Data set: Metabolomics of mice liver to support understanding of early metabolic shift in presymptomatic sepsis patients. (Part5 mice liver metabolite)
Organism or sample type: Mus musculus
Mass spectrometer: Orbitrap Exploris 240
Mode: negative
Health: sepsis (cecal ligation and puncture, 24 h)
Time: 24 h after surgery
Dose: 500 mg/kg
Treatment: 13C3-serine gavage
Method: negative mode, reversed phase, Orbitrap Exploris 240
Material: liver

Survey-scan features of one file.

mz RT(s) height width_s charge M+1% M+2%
102.949 438 2.8e5 3 - - -
155.071 438 5.0e4 3 - - -
102.934 438 4.5e4 6 - - -
348.051 439 1.3e5 3 - - -
424.224 439 6.5e4 3 - - -
255.070 439 6.3e4 4 - - -
338.023 439 6.1e4 2 - - -
271.166 440 8.7e4 3 - - -
402.261 440 4.1e4 3 - - -
734.410 440 1.0e5 3 - - -
303.145 441 9.1e4 3 - - -
145.087 441 8.1e4 3 - - -
214.145 442 2.9e5 3 - - -
231.124 442 2.4e5 3 - - -
102.949 442 2.7e5 7 - - -
236.096 443 3.3e5 3 - - -
501.158 443 2.5e5 3 - - -
579.175 443 2.4e5 3 1 32 -
511.187 443 1.9e5 3 1 26 -
528.178 443 1.8e5 3 - - -
371.255 443 1.0e5 3 - - -
357.196 443 8.7e4 3 - - -
255.062 443 8.6e4 3 - - -
503.155 443 8.3e4 3 - - -
524.165 443 7.9e4 3 - - -
241.039 444 1.5e5 3 - - -
385.961 444 9.5e4 3 - - -
241.073 444 7.8e4 3 - - -
625.430 444 1.7e5 3 - - -
185.082 444 1.4e5 3 - - -
434.233 444 1.1e5 3 1 20 -
671.436 444 1.1e5 3 - - -
224.027 444 7.3e4 4 - - -
388.228 444 6.7e4 3 - - -
502.221 444 6.6e4 3 - - -
225.025 444 6.4e4 3 - - -
739.422 444 5.9e4 3 - - -
661.407 444 5.3e4 3 - - -
742.419 444 4.4e4 2 - - -
485.281 445 2.8e5 3 1 23 -
599.274 445 2.5e5 3 1 32 -
521.257 445 1.7e5 3 - - -
548.277 445 1.6e5 3 - - -
523.254 445 7.8e4 3 - - -
210.077 446 8.6e4 3 - - -
102.934 446 5.2e4 5 - - -
213.113 446 4.7e4 5 - - -
813.456 446 6.9e4 3 1 60 -
251.129 446 5.3e4 3 - - -
317.197 446 4.3e4 3 - - -
243.171 447 5.6e4 3 - - -
299.027 448 2.5e5 3 - - -
416.277 448 1.8e5 3 - - -
300.026 448 5.1e4 4 - - -
403.197 448 4.6e4 4 - - -
370.271 449 9.3e4 3 - - -
386.230 449 4.8e4 3 - - -
165.979 449 2.1e5 3 - - -
159.103 449 5.3e4 5 - - -
102.949 450 2.5e5 6 - - -
168.103 451 8.2e4 2 - - -
102.934 451 4.9e4 5 - - -
512.270 451 7.5e4 3 - - -
289.166 451 4.3e4 3 - - -
269.085 452 6.2e4 3 - - -
185.118 453 1.1e5 3 - - -
188.951 453 7.8e4 3 - - -
294.065 453 6.8e4 3 - - -
190.948 453 5.5e4 3 - - -
417.213 454 9.3e4 4 - - -
250.976 455 2.6e5 3 - - -
134.987 455 1.4e5 3 - - -
345.155 455 1.4e5 3 - - -
152.035 455 6.7e4 3 - - -
287.150 455 5.5e4 3 - - -
102.934 456 4.8e4 9 - - -
159.103 457 5.9e4 3 - - -
102.949 458 3.0e5 8 - - -
251.096 458 5.0e4 3 - - -
225.113 458 3.8e4 4 - - -
221.082 459 9.2e4 3 - - -
241.145 460 4.5e4 7 - - -
325.166 460 4.5e4 3 - - -
413.191 461 5.9e4 3 - - -
403.953 461 5.5e4 9 - - -
431.229 461 2.9e5 3 1 19 -
345.228 461 7.8e4 3 - - -
329.086 462 1.4e5 3 - - -
415.234 462 5.2e4 3 - - -
283.101 463 5.5e4 3 - - -
199.134 463 2.1e5 3 - - -
387.099 463 1.8e5 3 - - -
249.113 463 1.2e5 4 - - -
173.118 463 8.3e4 5 - - -
342.101 463 5.1e4 3 - - -
371.104 463 4.2e4 3 - - -
298.047 464 1.8e5 3 - - -
299.043 464 1.2e5 3 - - -
315.058 464 1.0e5 4 - - -
227.129 464 8.9e4 3 - - -
405.943 464 8.3e4 3 - - -
223.028 464 8.1e4 6 - - -
429.051 464 7.6e4 3 - - -
411.979 464 4.7e4 5 - - -
295.155 464 4.2e4 3 - - -
440.041 464 4.0e4 3 - - -
281.027 465 1.5e5 3 - - -
329.233 465 3.8e4 5 - - -
426.968 465 1.3e5 2 - - -
416.207 465 1.1e5 3 - - -
348.219 465 7.4e4 3 - - -
396.891 466 8.4e4 70 - - -
442.167 466 5.3e4 20 - - -
327.164 466 4.8e4 6 - - -
241.914 466 4.1e4 5 - - -
459.980 467 1.9e5 2 - - -
253.145 467 1.2e5 3 - - -
102.934 467 6.4e4 8 - - -
362.941 467 5.1e4 59 - - -
211.134 467 4.6e4 5 - - -
462.877 468 1.4e5 35 - - -
384.861 468 7.9e4 46 - - -
197.963 468 1.2e5 127 - - -
489.825 468 4.0e4 38 - - -
538.826 469 4.2e4 36 - - -
381.987 470 2.2e5 3 - - -
451.969 470 1.3e5 3 - - -
363.925 470 9.0e4 3 - - -
370.003 470 8.0e4 3 - - -
371.958 470 8.0e4 3 - - -
365.922 470 7.1e4 3 - - -
101.981 470 6.5e4 12 - - -
447.980 470 6.2e4 3 - - -
223.901 470 6.0e4 9 - - -
474.835 470 1.3e5 80 - - -
102.933 470 7.0e4 4 - - -
452.923 470 5.9e4 30 - - -
514.894 470 5.5e4 65 - - -
229.144 471 1.2e5 3 - - -
129.976 471 1.0e5 78 - - -
541.824 471 4.2e4 62 - - -
355.158 471 4.0e4 4 - - -
384.161 472 1.6e5 24 1 23 -
223.901 472 6.4e4 3 - - -
540.822 473 2.1e5 79 - - -
554.720 473 7.9e4 66 - - -
315.181 474 9.3e4 3 - - -
219.951 474 8.2e4 14 - - -
435.206 474 5.7e4 3 - - -
130.984 474 3.9e4 34 - - -
488.238 474 2.7e5 3 - - -
420.250 474 1.2e5 3 - - -
341.179 474 5.2e4 6 - - -
152.978 474 4.5e4 49 - - -
542.822 475 8.3e4 78 - - -
657.749 475 4.5e4 36 - - -
686.752 476 8.4e4 70 - - -
260.916 476 4.7e4 38 - - -
604.792 476 4.3e4 69 - - -
511.827 476 5.7e4 7 - - -
257.919 476 4.8e4 60 - - -
297.925 476 4.2e4 22 - - -
75.009 476 4.0e4 16 - - -
316.948 477 1.1e5 80 - - -
462.805 477 8.9e4 81 - - -
688.753 477 6.3e4 74 - - -
530.792 477 4.1e4 65 - - -
608.809 478 1.4e5 77 - - -
393.894 478 4.7e4 30 - - -
346.864 478 4.3e4 33 - - -
309.857 478 3.9e4 30 - - -
248.960 478 3.0e5 118 - - -
428.070 478 2.1e5 3 - - -
438.099 478 1.8e5 3 - - -
239.067 478 1.1e5 5 - - -
407.169 478 1.1e5 4 - - -
418.041 478 9.7e4 3 - - -
223.134 478 8.3e4 3 - - -
430.067 478 6.9e4 3 - - -
523.774 478 5.4e4 53 - - -
371.901 479 8.6e4 74 - - -
435.206 480 1.1e5 4 - - -
239.129 481 3.2e5 3 - - -
195.139 481 1.2e5 3 - - -
754.740 481 5.4e4 70 - - -
437.221 481 4.7e4 3 - - -
318.798 481 4.4e4 37 - - -
143.935 482 3.2e5 3 - - -
130.937 482 2.8e5 3 - - -
233.930 482 2.8e5 24 - - -
515.823 482 2.6e5 4 - - -
142.914 482 2.5e5 7 - - -
123.902 482 2.4e5 56 - - -
119.908 482 2.4e5 5 - - -
238.937 482 2.4e5 5 - - -
331.249 482 2.2e5 3 - - -
303.913 482 2.0e5 56 - - -
219.951 482 1.9e5 4 - - -
131.951 482 1.8e5 3 - - -
133.907 482 1.7e5 56 - - -
134.895 482 1.7e5 3 - - -
183.856 482 1.4e5 4 - - -
158.939 482 1.3e5 5 - - -
83.931 482 1.3e5 4 - - -
127.942 482 1.3e5 3 - - -
488.829 482 1.3e5 5 - - -
212.911 482 1.3e5 3 - - -
186.904 482 1.3e5 22 - - -
146.931 482 1.2e5 4 - - -
163.897 482 1.2e5 3 - - -
147.947 482 1.2e5 5 - - -
223.901 482 1.1e5 24 - - -
242.887 482 1.1e5 7 - - -
241.914 482 1.0e5 4 - - -
88.933 482 9.9e4 3 - - -
498.785 482 9.3e4 3 - - -
406.862 482 9.2e4 5 - - -
228.908 482 8.9e4 49 - - -
174.926 482 8.7e4 5 - - -
262.858 482 8.2e4 4 - - -
175.962 482 8.1e4 5 - - -
202.929 482 7.6e4 3 - - -
121.904 482 7.4e4 6 - - -
106.944 482 7.4e4 7 - - -
163.978 482 7.1e4 10 - - -
207.931 482 7.1e4 11 - - -
463.967 482 6.7e4 6 - - -
87.925 482 6.2e4 10 - - -
93.909 482 5.8e4 48 - - -
446.161 482 5.4e4 58 - - -
678.797 482 5.2e4 24 - - -
103.920 482 5.0e4 49 - - -
171.947 482 5.0e4 5 - - -
162.934 482 4.9e4 5 - - -
184.856 482 4.9e4 16 - - -
556.817 482 4.9e4 32 - - -
550.800 482 4.6e4 9 - - -
165.933 482 4.6e4 56 - - -
390.871 482 4.5e4 10 - - -
410.812 482 4.4e4 20 - - -
176.949 482 4.2e4 16 - - -
473.996 482 1.3e5 7 1 29 -
197.902 482 5.1e4 56 - - -
283.856 482 4.3e4 47 - - -
429.988 483 1.6e5 3 - - -
419.959 483 1.5e5 3 - - -
243.160 483 1.5e5 3 - - -
194.082 483 9.0e4 3 - - -
384.935 483 5.9e4 80 - - -
478.777 483 5.7e4 66 - - -
373.954 483 5.2e4 3 - - -
464.803 484 5.0e4 38 - - -
492.195 484 4.1e4 10 - - -
209.919 484 3.9e4 5 - - -
102.934 484 7.4e4 5 - - -
465.787 484 5.7e4 12 - - -
476.830 484 4.9e4 49 - - -
508.874 484 4.8e4 54 - - -
601.324 486 1.1e5 3 - - -
390.044 486 3.2e5 3 - - -
380.015 486 2.7e5 3 - - -
334.010 486 1.6e5 3 - - -
344.038 486 1.4e5 3 - - -
327.831 486 5.5e4 17 - - -
346.054 487 1.4e5 3 - - -
362.049 487 1.2e5 3 - - -
336.025 487 1.0e5 3 - - -
227.165 487 1.0e5 3 - - -
219.950 487 8.4e4 10 - - -
102.934 487 7.6e4 9 - - -
394.085 487 7.3e4 3 - - -
371.983 487 4.8e4 3 - - -
174.908 487 7.4e4 42 - - -
622.761 487 5.8e4 25 - - -
486.786 487 5.2e4 28 - - -
593.796 487 4.9e4 59 - - -
411.306 488 9.8e4 3 - - -
536.805 488 4.9e4 45 - - -
756.740 489 4.1e4 22 - - -
496.790 489 4.9e4 24 - - -
624.707 489 4.4e4 62 - - -
589.762 490 6.4e4 64 - - -
747.692 490 5.3e4 62 - - -
544.819 490 4.1e4 57 - - -
191.860 491 6.8e4 41 - - -
269.877 491 5.2e4 41 - - -
127.942 491 4.8e4 31 - - -
200.859 491 3.9e4 14 - - -
592.837 491 8.2e4 45 - - -
325.906 491 4.3e4 12 - - -
178.904 491 4.1e4 30 - - -
530.866 492 6.6e4 78 - - -
295.137 492 4.7e4 8 - - -
471.837 493 6.9e4 28 - - -
437.222 493 4.0e4 7 - - -
446.906 493 5.5e4 71 - - -
242.082 493 4.5e4 3 - - -
342.854 493 4.0e4 60 - - -
679.705 493 3.9e4 15 - - -
194.082 494 2.8e5 3 - - -
474.781 494 4.0e4 49 - - -
171.886 495 4.6e4 53 - - -
221.842 495 4.0e4 13 - - -
102.934 495 6.9e4 9 - - -
309.857 495 3.9e4 6 - - -
476.776 496 1.9e5 86 - - -
207.976 496 6.2e4 53 - - -
618.764 497 2.0e5 75 - - -
470.979 497 1.8e5 3 - - -
456.006 497 1.3e5 3 - - -
443.831 497 1.2e5 75 - - -
525.989 497 7.5e4 3 - - -
670.780 497 7.3e4 41 - - -
216.883 497 6.8e4 54 - - -
191.932 497 5.2e4 71 - - -
193.877 497 2.3e5 67 - - -
219.950 497 6.2e4 5 - - -
411.881 497 6.0e4 78 - - -
250.884 497 5.3e4 51 - - -
199.887 497 4.6e4 66 - - -
243.890 498 1.8e5 64 - - -
210.867 498 5.6e4 55 - - -
257.176 498 5.3e4 3 - - -
141.913 498 4.3e4 54 - - -
237.873 499 5.7e4 36 - - -
294.953 499 5.4e4 73 - - -
155.897 499 4.3e4 58 - - -
343.212 500 4.1e4 3 - - -
91.912 501 1.3e5 57 - - -
185.845 501 1.3e5 45 - - -
158.908 501 2.0e5 58 - - -
792.690 501 9.5e4 61 - - -
260.917 501 4.6e4 37 - - -
229.874 502 9.3e4 62 - - -
212.921 502 4.1e4 31 - - -
219.845 503 4.7e4 58 - - -
327.906 503 4.1e4 27 - - -
223.901 504 9.9e4 9 - - -
440.886 504 6.8e4 54 - - -
437.222 504 5.1e4 3 - - -
204.018 504 4.9e4 43 - - -
302.912 504 4.6e4 56 - - -
266.896 504 4.1e4 35 - - -
458.862 504 4.0e4 53 - - -
182.897 505 1.7e5 68 - - -
310.931 505 9.2e4 70 - - -
102.934 505 7.4e4 4 - - -
676.797 505 7.4e4 76 - - -
660.823 505 5.3e4 28 - - -
619.767 505 5.0e4 50 - - -
328.213 506 1.8e5 3 - - -
286.051 506 5.3e4 3 - - -
305.861 506 4.5e4 24 - - -
219.951 506 8.7e4 12 - - -
176.909 506 7.9e4 51 - - -
150.876 507 1.2e5 51 - - -
102.934 507 7.3e4 3 - - -
624.755 507 4.9e4 59 - - -
324.881 507 4.7e4 49 - - -
289.895 507 4.6e4 58 - - -
524.775 507 4.0e4 68 - - -
242.944 508 1.8e5 68 - - -
230.843 508 1.1e5 45 - - -
222.950 508 1.0e5 29 - - -
299.234 508 7.3e4 3 - - -
598.854 508 6.5e4 76 - - -
186.934 508 5.6e4 3 - - -
410.812 508 5.3e4 28 - - -
170.910 508 5.2e4 54 - - -
276.896 508 5.0e4 9 - - -
672.780 508 4.2e4 47 - - -
414.851 508 4.2e4 7 - - -
133.904 508 4.1e4 51 - - -
143.932 508 4.1e4 55 - - -
406.847 508 7.3e4 64 - - -
375.843 508 5.7e4 52 - - -
378.918 509 1.2e5 70 - - -
223.900 509 1.0e5 12 - - -
353.849 509 6.5e4 60 - - -
316.801 509 6.2e4 66 - - -
339.807 509 5.6e4 22 - - -
163.847 510 1.1e5 50 - - -
387.286 510 9.3e4 3 - - -
748.724 510 3.9e4 11 - - -
165.844 510 3.9e4 37 - - -
333.135 510 2.1e5 3 - - -
279.905 510 1.8e5 49 - - -
228.846 510 1.6e5 47 - - -
350.125 510 1.4e5 3 - - -
401.123 510 8.9e4 3 - - -
411.078 510 6.4e4 3 - - -
615.041 510 4.2e4 3 - - -
205.840 511 2.6e5 50 - - -
157.899 511 2.1e5 56 - - -
129.867 511 1.4e5 57 - - -
219.951 511 8.7e4 14 - - -
517.968 511 5.6e4 3 - - -
358.841 511 4.5e4 69 - - -
174.951 511 4.3e4 36 - - -
212.921 511 4.1e4 16 - - -
